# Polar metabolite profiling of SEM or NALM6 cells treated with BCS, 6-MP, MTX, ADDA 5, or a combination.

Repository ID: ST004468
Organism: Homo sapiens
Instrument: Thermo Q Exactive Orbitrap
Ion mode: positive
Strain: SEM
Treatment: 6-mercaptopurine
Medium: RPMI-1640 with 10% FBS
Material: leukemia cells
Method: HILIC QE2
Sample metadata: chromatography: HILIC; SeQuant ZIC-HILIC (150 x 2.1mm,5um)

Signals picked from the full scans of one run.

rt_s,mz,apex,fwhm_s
261,168.089,2.2e5,39
261,173.056,1.7e5,20
261,229.199,1.5e5,39
261,190.108,1.5e5,68
261,450.973,1.3e5,23
261,184.108,1.1e5,32
261,348.064,1.0e5,12
261,157.050,9.2e4,12
261,344.098,9.2e4,20
262,155.045,3.4e5,46
262,258.061,3.2e5,62
262,218.139,2.8e5,26
262,273.108,1.5e5,7
262,290.123,1.5e5,38
262,167.045,1.4e5,30
262,362.157,1.3e5,42
262,182.092,9.0e4,13
262,502.004,8.6e4,9
264,841.948,1.0e6,53
264,217.082,5.8e5,20
264,199.071,5.6e5,19
264,268.093,3.1e5,46
264,152.090,1.9e5,42
264,156.085,1.5e5,13
264,144.079,1.5e5,17
264,247.088,1.1e5,25
265,257.091,8.2e5,48
265,74.060,4.6e5,26
265,414.029,4.2e5,13
265,843.946,3.3e5,30
265,137.035,2.0e5,10
265,257.099,1.8e5,33
265,209.154,1.2e5,12
265,759.571,1.2e5,10
265,90.218,9.6e4,13
265,172.116,8.9e4,14
267,202.108,2.7e5,75
267,107.060,2.2e5,25
267,393.289,1.0e5,9
268,176.092,2.0e5,27
268,350.157,1.2e5,61
268,316.102,1.2e5,22
268,185.097,1.0e5,13
268,378.075,9.4e4,16
270,129.105,6.0e5,6
270,201.051,3.1e5,12
270,251.103,1.1e5,46
270,317.097,1.1e5,64
270,234.087,8.7e4,10
271,491.983,2.9e5,124
271,123.092,1.1e5,7
271,172.133,9.5e4,25
272,156.066,1.0e6,36
272,259.092,8.2e5,25
272,241.082,6.1e5,29
272,286.092,4.7e5,32
272,129.066,3.2e5,20
272,252.098,2.1e5,22
272,90.108,1.8e5,17
272,365.090,1.5e5,23
272,191.164,1.2e5,51
272,536.166,1.2e5,98
272,259.129,1.2e5,36
272,304.113,1.1e5,32
272,293.076,9.7e4,27
272,345.129,9.1e4,39
272,122.060,8.7e4,13
274,281.099,2.3e5,25
274,355.005,1.9e5,19
274,164.143,1.5e5,106
274,257.054,1.5e5,19
274,768.588,1.3e5,39
274,445.176,1.1e5,12
274,267.061,1.1e5,43
275,362.080,7.1e5,22
275,327.118,5.7e5,22
275,244.081,4.3e5,54
275,118.082,1.2e5,13
275,335.006,1.2e5,16
275,199.144,1.0e5,30
275,227.066,9.6e4,29
277,241.155,3.5e5,25
277,158.190,2.7e5,42
277,279.091,1.5e5,20
277,197.045,1.2e5,7
277,260.096,1.2e5,9
277,90.547,1.1e5,55
277,116.071,9.4e4,14
278,221.121,3.1e5,58
278,203.055,2.3e5,25
278,254.066,1.5e5,43
278,224.055,1.1e5,14
278,403.305,8.9e4,23
280,272.076,2.1e5,30
280,113.023,1.6e5,17
280,281.140,1.5e5,55
280,199.984,1.4e5,32
280,444.125,1.4e5,23
281,128.034,2.3e5,14
281,245.095,2.1e5,33
281,146.081,1.8e5,48
281,188.055,1.5e5,16
281,271.045,1.5e5,26
281,228.232,1.1e5,72
281,243.050,9.5e4,27
281,132.066,9.2e4,58
283,245.113,5.5e5,30
283,414.043,3.0e5,17
283,90.108,2.1e5,10
283,257.095,1.8e5,19
283,413.960,1.8e5,10
283,148.087,1.4e5,25
283,184.097,1.2e5,39
283,344.097,1.2e5,12
283,537.192,1.0e5,25
283,181.061,8.9e4,23
284,576.005,3.7e5,26
284,363.084,1.4e5,23
284,231.117,1.0e5,16
285,158.045,6.0e5,14
285,392.091,2.1e5,30
285,334.112,1.2e5,17
285,175.080,9.5e4,16
285,337.102,9.1e4,33
287,299.087,9.8e4,9
287,396.961,9.6e4,33
288,180.066,1.0e6,20
288,230.113,8.9e5,22
288,165.066,7.2e5,27
288,83.060,7.1e5,13
288,198.076,2.3e5,20
288,274.092,1.8e5,33
288,196.108,1.6e5,14
288,403.005,1.5e5,35
290,336.326,9.9e4,48
291,212.103,2.1e5,17
291,140.082,1.3e5,16
291,290.240,1.1e5,14
291,358.368,1.0e5,48
291,718.572,9.3e4,17
291,302.098,8.7e4,27
293,121.084,5.2e5,9
293,90.108,2.0e5,12
294,817.932,1.9e5,56
294,173.110,1.3e5,9
294,181.069,1.3e5,13
294,604.058,1.1e5,17
296,149.064,4.9e5,55
296,131.049,1.3e5,20
296,572.085,1.2e5,17
296,108.044,1.2e5,25
296,184.097,9.5e4,26
296,217.140,9.4e4,17
296,329.005,8.7e4,13
297,124.085,5.4e5,20
297,187.181,4.5e5,13
297,187.108,1.8e5,25
297,129.099,1.8e5,9
297,238.082,1.5e5,43
297,114.073,1.4e5,13
298,184.061,9.3e5,26
298,111.081,8.8e5,20
298,222.097,6.7e5,7
298,118.065,4.4e5,25
298,171.103,1.7e5,17
298,149.060,1.6e5,26
298,782.567,1.4e5,32
300,152.108,2.5e5,23
300,103.054,2.3e5,17
300,140.079,2.1e5,20
300,413.952,1.5e5,14
300,125.098,1.4e5,23
300,127.098,1.0e5,12
301,185.056,2.8e5,22
301,274.103,1.9e5,49
301,366.075,1.5e5,25
301,123.100,1.4e5,69
301,178.118,1.2e5,22
301,299.087,8.7e4,12
303,89.997,7.5e5,39
303,169.061,2.2e5,39
303,380.984,1.4e5,75
303,362.973,1.2e5,87
303,304.102,9.0e4,19
304,416.013,4.5e5,13
304,158.090,2.7e5,20
304,199.116,1.7e5,22
304,90.218,8.6e4,19
306,544.033,7.2e5,45
306,150.055,5.4e5,13
306,413.960,3.1e5,56
306,273.119,2.7e5,27
306,158.064,2.3e5,36
306,174.107,1.1e5,19
306,85.028,1.1e5,32
306,163.112,1.1e5,48
307,124.063,5.4e5,29
307,122.060,2.7e5,19
307,182.045,2.4e5,30
307,142.063,2.2e5,13
